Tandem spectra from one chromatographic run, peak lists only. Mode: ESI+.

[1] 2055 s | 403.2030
291.163 <3>
329.199 <4>
347.186 <100>
348.038 <3>
384.436 <3>
385.370 <11>
386.376 <2>

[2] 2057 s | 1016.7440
227.203 <100>
227.976 <5>
255.318 <14>
271.280 <6>
315.288 <2>
359.342 <10>
403.443 <2>
773.653 <3>
956.734 <2>
999.771 <19>

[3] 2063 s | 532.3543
447.261 <18>
472.401 <37>
473.398 <16>
474.400 <16>
475.414 <23>
476.336 <76>
496.452 <17>
497.356 <16>
514.445 <100>
515.403 <83>

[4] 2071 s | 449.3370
123.100 <6>
389.414 <20>
391.396 <9>
413.426 <10>
417.487 <5>
421.405 <5>
430.693 <7>
431.428 <100>
432.326 <10>
433.171 <7>

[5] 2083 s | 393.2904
113.074 <25>
114.102 <15>
148.988 <49>
149.994 <49>
150.989 <31>
263.129 <17>
280.154 <56>
281.131 <83>
335.322 <80>
375.363 <100>

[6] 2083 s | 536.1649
104.107 <13>
149.044 <52>
167.055 <14>
221.083 <10>
223.063 <10>
281.050 <60>
299.061 <100>
344.975 <20>
359.027 <16>
415.035 <47>

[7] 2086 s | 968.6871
227.141 <100>
271.260 <2>
359.306 <4>
487.339 <6>
531.478 <4>
594.246 <12>
595.287 <2>
725.571 <2>
950.943 <3>
951.763 <23>

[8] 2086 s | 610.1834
149.044 <20>
221.084 <30>
239.094 <18>
281.050 <15>
285.009 <37>
299.061 <25>
355.069 <100>
400.984 <14>
415.036 <10>
418.994 <10>

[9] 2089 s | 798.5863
92.055 <7>
120.966 <19>
184.073 <88>
207.997 <100>
220.038 <6>
341.305 <6>
440.506 <6>
591.531 <25>
613.522 <7>
715.458 <6>

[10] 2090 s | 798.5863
207.965 <16>
591.707 <45>
613.589 <33>
711.643 <46>
713.680 <14>
738.829 <22>
739.620 <100>
766.631 <24>
780.633 <80>
781.689 <20>

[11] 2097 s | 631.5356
364.375 <3>
390.434 <2>
476.489 <17>
477.532 <4>
502.607 <2>
518.530 <13>
519.473 <100>
575.473 <2>
613.563 <5>
616.654 <2>

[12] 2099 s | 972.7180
227.139 <100>
228.010 <5>
229.183 <1>
255.285 <3>
271.193 <7>
359.246 <9>
403.332 <2>
729.665 <1>
954.288 <1>
955.699 <15>

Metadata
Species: Homo sapiens
MS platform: LTQ Orbitrap Velos
Study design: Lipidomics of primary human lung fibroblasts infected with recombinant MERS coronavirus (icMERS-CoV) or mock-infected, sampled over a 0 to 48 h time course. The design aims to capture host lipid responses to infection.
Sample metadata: time: 24 h; method: lipidomics LC-MS/MS, HSST3 column, positive mode; treatment: icMERS-CoV infection; material: primary lung fibroblasts
Data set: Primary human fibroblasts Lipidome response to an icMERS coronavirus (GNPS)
